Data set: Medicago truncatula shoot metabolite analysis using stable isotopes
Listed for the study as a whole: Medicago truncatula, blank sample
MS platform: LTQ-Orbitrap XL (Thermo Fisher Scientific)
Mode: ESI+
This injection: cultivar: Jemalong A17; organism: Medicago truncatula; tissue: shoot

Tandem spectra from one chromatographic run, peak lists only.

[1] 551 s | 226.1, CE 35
163.0;140,180.2;28,185.0;20,208.4;205,209.0;1000

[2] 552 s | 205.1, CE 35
74.0;353,102.0;234,120.1;290,144.1;825,159.0;514,160.9;241,181.9;193,187.1;384,188.1;1000,196.0;126

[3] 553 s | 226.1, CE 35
163.0;116,208.9;1000

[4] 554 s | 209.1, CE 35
145.1;100,151.2;42,163.0;1000,165.2;45,167.1;67,168.1;54,181.2;55,191.1;340,192.1;66,193.1;171

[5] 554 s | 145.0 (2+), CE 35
99.0;164,112.6;73,121.5;124,124.0;882,127.0;583,133.0;1000,133.6;81,135.6;98,141.8;184,153.3;150

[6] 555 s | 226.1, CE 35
163.0;130,180.0;29,208.3;154,208.9;1000

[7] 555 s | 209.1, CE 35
145.0;112,151.1;51,153.1;42,163.0;1000,167.1;37,181.2;52,191.2;313,192.2;58,193.1;134,197.1;34

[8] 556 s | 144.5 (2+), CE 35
100.8;41,112.5;65,121.4;108,124.0;760,126.2;56,130.4;41,133.0;1000,135.4;70,141.9;176,153.3;105

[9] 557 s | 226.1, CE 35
163.0;118,208.9;1000

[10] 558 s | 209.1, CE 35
145.1;108,151.2;36,162.9;1000,167.3;40,181.1;45,188.1;32,191.1;248,192.1;38,193.0;130,197.2;30

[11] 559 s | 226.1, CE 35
163.0;131,180.0;21,208.9;1000

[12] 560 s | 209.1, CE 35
145.0;122,151.2;37,163.0;1000,165.1;47,167.1;67,168.0;52,181.2;36,191.0;276,192.1;48,193.1;134

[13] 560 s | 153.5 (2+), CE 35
93.1;82,95.1;335,97.0;57,107.1;116,109.0;505,111.0;136,112.0;70,125.1;131,135.0;1000,136.0;175

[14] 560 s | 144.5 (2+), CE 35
100.9;44,112.5;75,115.0;49,121.3;119,124.0;849,126.2;50,133.0;1000,135.5;77,141.8;178,153.3;121

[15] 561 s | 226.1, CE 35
163.0;120,208.8;1000

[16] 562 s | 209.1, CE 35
145.1;104,151.2;43,162.9;1000,165.1;31,167.2;45,168.1;32,181.1;52,191.0;210,192.1;40,193.1;107

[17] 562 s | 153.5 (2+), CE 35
93.0;89,95.0;349,97.1;60,107.0;116,109.1;534,111.0;86,125.0;103,130.3;59,135.1;1000,136.0;138

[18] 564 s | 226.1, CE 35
162.9;112,208.9;1000

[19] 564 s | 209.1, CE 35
145.0;123,149.2;27,151.2;29,162.9;1000,165.1;31,167.1;46,181.2;28,191.0;201,192.2;36,193.2;93

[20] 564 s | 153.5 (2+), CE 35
93.1;80,95.0;313,97.0;49,107.1;106,109.1;477,111.0;83,112.0;62,125.0;122,135.0;1000,136.0;153

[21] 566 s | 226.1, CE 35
163.0;117,208.9;1000

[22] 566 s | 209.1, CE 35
145.1;97,151.1;38,162.9;1000,165.1;34,167.1;49,173.0;26,181.2;30,191.0;177,192.1;45,193.1;121

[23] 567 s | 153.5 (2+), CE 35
93.0;94,95.0;344,97.1;68,107.1;120,109.1;515,111.1;97,112.0;74,125.1;121,135.0;1000,136.1;150

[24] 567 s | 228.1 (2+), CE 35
166.1;28,169.1;26,182.1;29,184.1;134,196.1;34,205.2;1000

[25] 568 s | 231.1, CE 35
174.2;376,185.1;356,186.2;180,187.1;251,189.0;189,206.9;694,212.1;428,213.1;1000,214.2;255,218.2;189

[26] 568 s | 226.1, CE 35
163.2;98,208.9;1000

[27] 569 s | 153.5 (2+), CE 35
93.0;78,95.0;311,97.1;57,107.0;107,109.1;495,111.0;88,125.0;127,130.3;57,135.0;1000,136.0;129

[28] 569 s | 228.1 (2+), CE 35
166.1;42,169.0;41,182.1;44,184.1;213,187.0;25,196.1;57,205.2;1000,210.2;30,211.2;23,219.1;28

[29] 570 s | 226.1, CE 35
162.9;117,208.9;1000

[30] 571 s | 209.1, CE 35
145.1;94,151.2;38,153.1;21,162.9;1000,165.1;25,167.1;38,181.1;42,191.2;155,192.2;35,193.0;73

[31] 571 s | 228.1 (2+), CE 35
161.1;21,166.1;40,169.1;50,182.1;43,184.1;191,187.0;24,196.2;56,205.1;1000,210.3;21,219.1;29

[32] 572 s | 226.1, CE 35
163.0;132,208.9;1000

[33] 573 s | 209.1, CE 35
145.0;95,151.2;37,153.1;25,162.9;1000,165.1;26,167.1;31,181.1;32,191.1;159,192.2;30,193.0;75

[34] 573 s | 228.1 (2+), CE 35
166.2;41,169.1;46,175.0;22,182.1;40,184.1;192,196.2;57,205.1;1000,211.1;22,219.1;24,307.1;22

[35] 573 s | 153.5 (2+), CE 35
93.1;100,95.0;299,97.0;60,107.0;108,109.1;482,111.1;95,112.0;56,125.0;128,135.1;1000,136.0;127

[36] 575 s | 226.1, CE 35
163.0;155,208.4;213,209.0;1000

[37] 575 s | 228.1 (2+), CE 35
166.1;43,169.1;39,182.1;46,184.2;202,187.1;26,196.1;57,205.1;1000,210.3;23,219.1;31

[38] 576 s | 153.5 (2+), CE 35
93.0;84,95.0;290,97.1;50,107.1;103,109.1;483,111.0;96,125.0;119,130.3;82,135.0;1000,136.0;151

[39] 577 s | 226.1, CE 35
163.0;119,208.9;1000

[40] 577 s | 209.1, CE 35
145.1;118,151.2;48,163.0;1000,165.1;37,167.0;50,181.2;41,191.1;147,192.1;34,193.1;91,200.3;30

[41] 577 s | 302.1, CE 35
122.1;375,140.1;1000,266.1;29,284.2;63

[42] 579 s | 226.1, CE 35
163.0;116,208.9;1000

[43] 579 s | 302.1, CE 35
122.1;345,140.1;1000,266.2;28,284.3;52

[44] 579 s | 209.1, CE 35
145.1;113,149.1;26,151.2;34,162.9;1000,167.1;43,181.2;32,191.1;188,192.2;32,193.2;81,200.3;39

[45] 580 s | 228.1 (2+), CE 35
166.0;42,169.1;39,175.0;21,182.2;45,184.1;191,186.9;26,196.1;55,205.2;1000,210.3;21,219.1;28

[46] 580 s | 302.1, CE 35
122.0;333,123.0;24,140.0;1000,141.1;84,266.2;20,284.2;57

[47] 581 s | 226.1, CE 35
163.0;119,208.9;1000

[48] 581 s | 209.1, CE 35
145.1;106,151.1;43,163.0;1000,165.1;24,167.0;38,181.2;38,191.2;135,192.2;36,193.1;64,200.1;23

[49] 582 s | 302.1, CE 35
122.0;333,123.0;33,140.0;1000,141.1;66,266.2;21,284.2;49

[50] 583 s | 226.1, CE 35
162.9;117,208.9;1000

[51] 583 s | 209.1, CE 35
145.0;107,152.9;20,162.9;1000,165.1;26,167.1;45,181.2;26,191.1;143,192.2;29,193.1;82,200.1;34

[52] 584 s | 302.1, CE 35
122.0;374,140.1;1000,182.1;21,212.2;21,266.2;30,284.3;56

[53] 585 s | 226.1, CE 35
162.9;138,208.3;102,208.9;1000

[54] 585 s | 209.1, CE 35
145.0;103,151.1;32,162.9;1000,165.2;23,167.1;51,181.1;43,191.1;166,192.2;33,193.1;88

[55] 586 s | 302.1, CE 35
122.0;356,140.1;1000,266.1;24,284.2;55

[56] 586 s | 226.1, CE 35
163.0;123,208.9;1000

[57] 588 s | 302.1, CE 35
122.1;357,140.0;1000,212.1;22,266.2;29,284.2;74

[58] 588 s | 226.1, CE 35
162.9;111,180.1;31,208.8;1000

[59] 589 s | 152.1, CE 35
105.3;27,106.0;334,134.3;65,135.0;1000,136.0;51

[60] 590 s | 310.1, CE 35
146.1;27,164.0;262,181.0;1000,235.1;182,292.2;70,293.1;21
